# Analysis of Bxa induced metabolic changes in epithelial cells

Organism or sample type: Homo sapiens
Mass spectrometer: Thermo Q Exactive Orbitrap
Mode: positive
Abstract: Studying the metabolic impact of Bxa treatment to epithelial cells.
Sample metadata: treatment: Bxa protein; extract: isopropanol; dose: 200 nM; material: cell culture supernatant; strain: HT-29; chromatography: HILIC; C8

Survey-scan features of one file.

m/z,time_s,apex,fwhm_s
193.159,113,3.0e4,2
235.190,113,2.9e4,2
155.047,113,2.8e4,1
301.119,113,2.8e4,2
194.081,113,2.6e4,2
363.311,113,2.6e4,2
245.138,113,2.4e4,3
175.148,113,2.3e4,2
279.180,113,2.3e4,2
568.333,113,2.2e4,2
216.159,113,2.1e4,2
222.112,113,2.1e4,2
209.117,113,2.1e4,3
352.306,113,2.0e4,2
230.175,113,2.0e4,2
198.149,113,2.0e4,2
272.222,113,1.9e4,3
240.196,113,1.9e4,2
199.096,113,1.8e4,3
468.390,113,2.0e5,2
353.048,113,1.8e5,2
540.448,113,1.7e5,2
584.474,113,1.4e5,2
424.364,113,1.3e5,2
496.421,113,1.2e5,2
217.107,113,8.4e4,2
201.233,113,7.7e4,2
173.201,113,5.0e4,2
309.030,113,4.3e4,2
444.333,113,4.3e4,2
128.143,113,4.1e4,2
128.107,113,3.7e4,2
235.118,113,3.7e4,2
306.264,113,3.2e4,2
195.088,113,2.9e4,2
279.093,113,2.8e4,1
136.076,113,2.5e4,1
488.359,113,2.5e4,2
194.070,113,2.4e4,2
100.112,113,2.3e4,4
218.154,113,2.2e4,1
232.170,113,2.2e4,1
173.081,113,2.2e4,2
532.385,113,2.0e4,2
399.028,113,1.9e4,3
196.067,113,1.9e4,12
440.359,113,1.9e4,1
600.469,114,1.7e5,3
658.511,114,1.7e5,4
628.500,114,1.1e5,2
207.159,114,6.8e4,4
672.526,114,6.3e4,3
339.049,114,6.1e4,12
230.047,114,4.9e4,13
371.059,114,2.0e4,2
188.958,114,6.9e4,3
190.957,114,6.5e4,3
283.175,114,1.8e4,13
147.931,115,1.1e5,3
149.931,115,1.0e5,3
644.495,115,9.1e4,5
702.537,115,6.4e4,8
392.316,115,4.3e4,9
716.552,115,2.9e4,4
260.165,115,2.8e4,10
550.629,115,2.7e4,5
746.563,115,2.5e4,13
732.547,115,1.9e4,12
130.050,115,1.8e4,5
158.027,115,1.8e5,5
118.065,115,7.2e4,5
141.000,115,4.9e4,4
166.097,115,3.5e4,20
212.074,115,3.2e4,4
316.285,115,2.4e4,13
652.516,115,1.9e4,11
358.332,116,1.4e5,12
688.521,116,3.9e4,11
286.274,116,3.7e4,13
314.306,116,1.9e4,10
474.553,116,2.0e4,7
365.551,117,4.8e4,12
445.055,117,4.4e4,11
718.059,117,3.4e4,13
553.059,117,1.5e5,12
551.062,117,1.1e5,13
714.066,117,1.1e5,13
550.064,117,9.0e4,13
181.038,117,8.7e4,13
447.052,117,3.2e4,12
472.556,117,3.0e4,11
337.052,117,3.0e4,13
290.003,117,2.1e4,14
552.061,118,2.0e5,12
554.058,118,1.6e5,12
289.041,118,1.0e5,14
716.062,118,7.3e4,14
232.044,118,5.5e4,13
660.064,118,4.7e4,18
418.554,118,3.5e4,12
369.352,118,3.2e4,14
417.556,118,2.8e4,11
420.551,118,2.7e4,11
341.045,118,2.4e4,12
342.045,118,2.1e5,13
499.058,118,1.8e5,13
712.069,118,1.2e5,13
495.063,118,5.0e4,14
366.549,118,4.6e4,10
603.067,118,4.0e4,19
311.549,118,2.4e4,12
723.053,118,2.0e4,14
389.057,118,7.0e4,13
473.554,118,2.6e4,12
79.008,118,1.8e4,14
721.056,119,6.9e4,13
364.552,119,4.2e4,10
718.023,119,2.3e4,21
505.049,119,2.2e4,12
664.058,119,2.0e4,12
716.026,119,1.9e4,20
448.051,119,1.2e5,14
79.230,119,2.2e4,14
367.548,119,2.3e4,12
344.228,119,2.1e4,18
234.041,120,2.7e4,10
446.054,120,2.0e5,13
392.052,120,2.7e4,13
394.049,120,2.1e4,10
391.054,120,1.7e5,14
393.051,120,1.6e5,13
442.060,120,6.4e4,13
450.048,120,4.8e4,14
656.070,120,2.5e4,18
300.202,120,1.8e4,24
503.052,121,6.4e4,14
79.229,121,3.1e4,14
79.008,121,2.7e4,14
397.045,121,2.6e4,13
79.451,121,2.3e4,14
71.037,121,2.2e4,12
88.064,121,2.7e4,12
419.553,121,3.5e4,13
557.053,121,1.8e4,11
497.061,122,1.5e5,14
501.055,122,1.3e5,14
707.076,122,1.2e5,15
605.064,122,7.5e4,14
607.061,122,7.1e4,18
344.042,122,5.0e4,13
658.067,122,4.5e4,17
662.061,122,3.5e4,16
363.554,122,2.5e4,10
312.547,122,2.3e4,12
180.102,123,1.9e5,7
444.057,123,1.7e5,16
471.557,123,2.6e4,12
606.063,123,3.0e4,12
316.321,124,2.0e5,12
395.048,124,8.5e4,14
367.133,126,2.1e4,6
407.016,127,4.1e4,11
81.045,127,2.2e4,102
74.096,127,2.7e4,14
262.144,129,2.1e4,6
359.218,130,3.5e4,8
202.078,130,3.5e4,156
203.081,131,1.2e5,47
195.076,132,2.4e4,9
244.118,132,2.3e4,10
275.049,132,1.9e4,7
197.173,132,3.2e4,143
235.133,132,2.9e4,23
663.454,133,6.8e4,47
681.484,133,2.2e4,46
408.369,133,2.0e4,9
228.123,133,1.9e4,12
394.353,133,5.2e4,6
669.205,133,2.7e4,13
335.106,134,3.6e4,11
246.134,134,2.6e4,13
399.251,134,8.6e4,72
380.337,134,4.0e4,5
195.088,134,3.4e4,8
158.154,134,2.0e4,10
235.118,134,4.3e4,3
444.332,134,3.8e4,2
409.180,134,2.6e4,7
217.107,135,7.4e4,3
452.395,135,7.3e4,4
256.227,135,3.3e4,2
352.306,135,1.9e4,2
424.364,135,9.5e4,5
211.169,135,5.4e4,2
258.206,135,5.1e4,2
128.107,135,3.4e4,2
345.202,135,3.1e4,7
263.121,135,2.9e4,2
175.148,135,2.8e4,2
272.222,135,2.4e4,2
315.134,135,2.1e4,2
524.307,135,2.1e4,3
184.170,135,2.0e4,2
242.212,135,1.5e5,2
193.159,135,4.8e4,2
273.254,135,3.0e4,2
383.095,135,2.5e4,2
272.259,135,2.1e4,2
393.202,135,1.8e4,12
254.212,135,1.8e4,2
214.180,136,9.4e4,2
191.128,136,4.3e4,2
550.163,136,4.1e4,2
289.249,136,3.0e4,1
573.238,136,2.9e4,2
495.992,136,2.5e4,3
115.075,136,2.2e4,4
319.129,136,2.2e4,3
183.102,136,2.1e4,11
199.046,136,1.9e4,4
214.107,136,1.8e4,14
207.159,136,1.7e5,3
231.072,136,1.1e5,3
548.504,136,9.3e4,14
212.165,136,8.3e4,2
188.067,136,6.3e4,3
230.175,136,4.8e4,2
393.020,136,4.7e4,4
200.165,136,4.5e4,3
323.106,136,4.3e4,12
301.119,136,3.9e4,3
279.094,136,3.6e4,2
156.040,136,3.3e4,3
400.122,136,3.0e4,3
218.154,136,2.8e4,2
224.186,136,2.4e4,2
576.536,136,2.2e4,3
261.022,136,2.0e4,2
232.118,136,2.0e4,24
731.102,136,6.6e4,3
280.118,136,4.3e4,9
753.084,136,3.0e4,6
130.065,136,1.8e4,4
159.065,137,3.9e4,4
206.081,137,3.8e4,4
549.508,137,3.6e4,13
252.087,137,2.5e4,10
118.065,137,9.9e4,8
186.149,137,2.5e4,11
198.149,138,2.7e4,3
196.060,139,2.5e4,9
106.037,139,1.8e4,6
285.133,140,4.2e4,7
399.028,140,4.3e4,22
172.133,141,4.3e4,6
296.128,141,2.1e4,11
488.359,141,2.1e4,7
266.102,142,1.9e4,17
287.114,142,2.0e4,7
355.077,142,2.5e4,10
194.086,143,2.6e4,8
239.139,144,4.9e4,8
238.120,144,2.0e4,6
387.156,145,1.9e4,6
400.233,145,1.9e5,6
273.168,145,6.0e4,10
91.054,145,1.7e5,9
170.118,146,3.1e4,10
215.125,147,2.3e4,9
194.085,147,2.3e4,6
120.081,148,2.3e4,12
306.191,150,2.0e4,12
176.071,150,1.3e5,15
416.228,150,3.1e4,7
247.108,150,3.1e4,13
355.077,151,2.3e4,7
252.189,151,2.7e4,18
680.481,152,4.3e4,48
177.044,152,1.4e5,3
336.110,152,7.4e4,11
120.044,153,1.1e5,15
380.164,153,6.6e4,9
151.006,153,6.5e4,13
295.048,153,4.3e4,13
643.226,153,3.6e4,20
337.102,153,1.9e4,10
223.027,154,6.3e4,13
366.549,155,1.8e4,21
355.077,155,1.9e4,2
193.143,155,1.4e5,7
130.050,155,3.5e4,15
117.091,155,3.3e4,12
210.076,155,1.9e4,8
144.048,156,3.5e4,9
218.102,156,2.6e4,12
200.092,157,6.1e4,17
215.125,157,1.8e4,12
196.170,158,2.1e5,11
142.123,159,2.5e4,11
418.554,160,2.0e4,13
365.551,160,2.3e4,34
127.050,160,3.1e4,21
309.227,161,2.1e4,15
177.044,161,1.5e5,10
202.086,161,6.2e4,9
220.111,162,2.8e4,5
484.191,163,1.7e5,27
259.189,163,7.5e4,8
220.111,164,5.0e4,5
237.170,165,8.1e4,19
220.112,166,5.9e4,4
309.127,166,4.1e4,25
422.110,168,2.9e4,26
362.197,168,2.7e4,15
325.122,168,1.1e5,17
485.194,168,4.4e4,27
364.197,168,2.0e4,17
242.100,169,8.1e4,8
307.111,169,5.7e4,18
318.141,169,2.9e4,10
320.140,170,2.2e4,18
192.052,171,9.0e4,21
220.112,171,7.0e4,6
222.124,171,3.1e4,11
221.115,173,4.1e4,17
323.096,173,2.9e4,14
319.139,173,2.1e5,19
242.100,173,1.4e5,8
447.215,173,9.7e4,6
228.104,173,2.7e4,18
446.219,173,2.5e4,5
340.118,173,2.4e4,11
179.041,174,1.7e5,10
90.055,174,8.4e4,9
177.044,175,1.8e5,19
324.092,175,1.2e5,16
184.097,175,1.0e5,13
203.111,175,2.7e4,11
220.112,176,9.3e4,6
90.055,176,7.3e4,4
363.194,176,1.3e5,17
220.123,176,6.7e4,6
220.130,176,2.0e4,8
245.118,177,5.1e4,19
222.124,177,2.5e4,6
179.128,179,4.8e4,19
318.142,179,1.9e4,7
238.107,180,1.9e4,11
113.034,182,2.5e4,11
203.081,182,1.1e5,8
100.076,183,5.2e4,30
364.552,184,3.0e4,10
195.088,185,2.1e4,62
158.027,185,6.0e4,2
321.091,185,2.5e4,7
419.552,185,2.4e4,18
146.081,186,1.8e5,6
192.052,186,8.1e4,6
208.064,187,1.9e4,14
223.154,188,7.8e4,19
158.027,188,6.7e4,12
203.081,188,1.2e5,35
124.087,189,5.8e4,2
196.170,189,2.1e5,17
177.044,190,1.7e5,6
128.071,190,4.6e4,19
285.098,190,2.0e4,27
159.051,191,8.6e4,4
160.076,191,7.0e4,3
192.052,191,1.0e5,7
266.104,191,6.5e4,13
124.087,192,5.4e4,3
268.101,194,2.0e4,49
159.051,194,1.0e5,4
160.076,195,1.0e5,4
250.988,196,1.6e5,30
548.504,196,4.2e4,25
227.175,196,1.9e4,12
124.087,197,1.1e5,6
165.112,197,3.8e4,18
192.052,198,1.0e5,2
115.095,199,1.8e5,11
124.039,199,5.1e4,9
137.046,199,9.1e4,2
116.045,199,3.0e4,22
159.051,200,1.1e5,7
177.044,201,1.6e5,5
137.046,201,1.2e5,2
192.052,201,9.8e4,4
115.095,202,1.4e5,2
114.094,203,1.9e4,6
196.170,204,2.0e5,6
163.133,204,8.2e4,35
412.106,204,1.8e4,3
159.051,205,1.1e5,3
192.052,205,1.1e5,5
158.027,205,6.9e4,33
120.044,205,2.7e4,54
308.132,206,9.3e4,4
307.136,206,5.0e4,4
